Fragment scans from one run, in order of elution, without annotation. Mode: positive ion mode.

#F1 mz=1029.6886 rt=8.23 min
mass_to_charge: [1029.686,941.597,1027.666,942.606,939.589,303.224,870.572,869.566,939.565,207.103,137.099,940.568,699.449,701.455,629.354,829.518,781.478,537.302]
relInt: [100.00,47.19,34.69,26.15,22.19,21.81,20.08,19.40,18.86,17.27,16.66,16.21,15.76,15.45,15.38,15.31,15.00,14.84]

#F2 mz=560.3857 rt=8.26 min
mass_to_charge: [403.202,347.139,459.262,404.204,291.078,348.139,515.329,558.429,460.264,329.169,165.053,97.092,215.047,247.130,163.118,259.165,161.098,243.216]
relInt: [100.00,39.06,24.83,19.81,17.77,14.12,14.01,12.45,11.22,4.77,4.72,4.52,4.52,4.42,4.37,4.37,4.11,3.96]

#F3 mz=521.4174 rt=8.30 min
mass_to_charge: [521.414,268.295,267.265,239.237,285.331,296.329,171.114,207.104,168.138,175.076,519.362,119.089,137.098,171.071,421.218,107.094,137.133,147.087]
relInt: [100.00,17.05,15.56,13.33,13.00,9.91,9.38,7.78,7.68,7.57,7.46,7.25,7.25,7.25,7.25,7.14,7.14,7.14]

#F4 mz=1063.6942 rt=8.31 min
mass_to_charge: [1063.688,1061.676,903.585,889.573,933.562,589.339,975.605,729.450,333.202,904.577,715.442,615.356,890.558,773.441,1060.695,447.239,405.223,901.596]
relInt: [100.00,20.80,19.27,15.70,13.88,11.36,10.35,9.72,9.63,9.39,8.59,8.50,8.46,8.07,7.74,7.51,7.37,7.23]

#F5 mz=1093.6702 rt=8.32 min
mass_to_charge: [1093.677,921.563,749.441,577.339,603.352,805.465,661.357,922.559,431.237,645.364,249.109,615.349,575.352,461.239,465.240,391.172,393.227,589.334]
relInt: [100.00,50.78,43.82,41.38,32.69,29.25,27.73,27.69,23.89,23.78,21.26,20.40,19.93,19.52,19.12,18.99,18.47,18.18]

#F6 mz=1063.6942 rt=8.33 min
mass_to_charge: [1063.693,903.579,1061.679,589.333,603.350,333.202,904.588,889.568,715.444,743.459,917.598,933.556,729.451,405.224,757.482,461.245,975.605,729.482]
relInt: [100.00,25.00,18.12,14.45,13.55,12.62,12.61,10.99,10.26,9.80,9.48,9.19,8.48,8.13,7.91,7.86,7.64,7.51]

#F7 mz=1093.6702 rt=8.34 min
mass_to_charge: [1093.671,749.445,921.564,577.334,333.202,589.338,750.449,661.354,922.561,393.219,591.351,633.350,417.224,646.370,377.226,477.247,195.101,805.467]
relInt: [100.00,68.21,63.57,47.05,41.67,39.72,39.23,33.57,33.20,29.61,28.66,27.91,26.54,23.94,23.46,22.52,22.40,22.40]

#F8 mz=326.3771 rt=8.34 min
mass_to_charge: [326.376,284.295,285.296,186.189,102.097,324.323,100.080,130.123,137.136,123.115,282.135,298.152,225.048,158.160]
relInt: [100.00,84.96,17.90,5.83,4.64,3.60,3.34,3.23,2.82,2.49,2.23,2.15,2.12,2.08]

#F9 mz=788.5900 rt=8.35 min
mass_to_charge: [184.075,300.290,138.095,290.247,308.257,257.227,292.262,274.250,275.238,156.105,273.221,291.235,574.517,278.247,261.221,464.371,126.095,245.226]
relInt: [100.00,53.96,46.46,33.33,23.21,20.37,19.82,18.03,17.57,16.78,16.61,15.01,12.96,12.21,11.99,11.41,10.99,10.99]

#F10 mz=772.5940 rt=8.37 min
mass_to_charge: [300.289,292.263,275.239,274.254,257.226,301.294,184.074,574.521,280.264,245.225,592.526,247.240,276.240,556.503,293.267,310.272,155.146,575.521]
relInt: [100.00,58.01,52.49,48.44,42.24,32.15,31.13,25.98,20.79,20.39,19.74,18.47,18.03,16.03,15.16,14.20,12.88,12.60]

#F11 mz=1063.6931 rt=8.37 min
mass_to_charge: [1063.698,1061.681,889.566,589.343,903.579,741.465,773.467,461.253,813.482,743.461,904.576,433.253,145.102,613.372,645.353,333.206,449.251,251.116]
relInt: [100.00,53.03,29.44,23.02,23.02,22.60,21.79,21.55,20.62,20.56,18.76,17.97,17.47,17.22,16.98,16.66,16.17,15.61]

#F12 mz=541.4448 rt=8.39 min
mass_to_charge: [287.221,205.195,223.207,251.208,167.149,219.214,538.618,109.107,135.122,121.105,149.138,139.115,123.122,163.152,125.100,288.230,111.082,147.128]
relInt: [100.00,59.72,39.94,37.70,25.85,24.28,23.33,22.55,22.55,21.85,21.67,19.49,18.63,17.58,16.80,15.84,15.66,14.79]

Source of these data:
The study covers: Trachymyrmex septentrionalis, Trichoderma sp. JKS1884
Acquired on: maXis
Time: day 0
Treatment: untreated (dry)
Material: fungus garden
Extract: dichloromethane:methanol 2:1
Title: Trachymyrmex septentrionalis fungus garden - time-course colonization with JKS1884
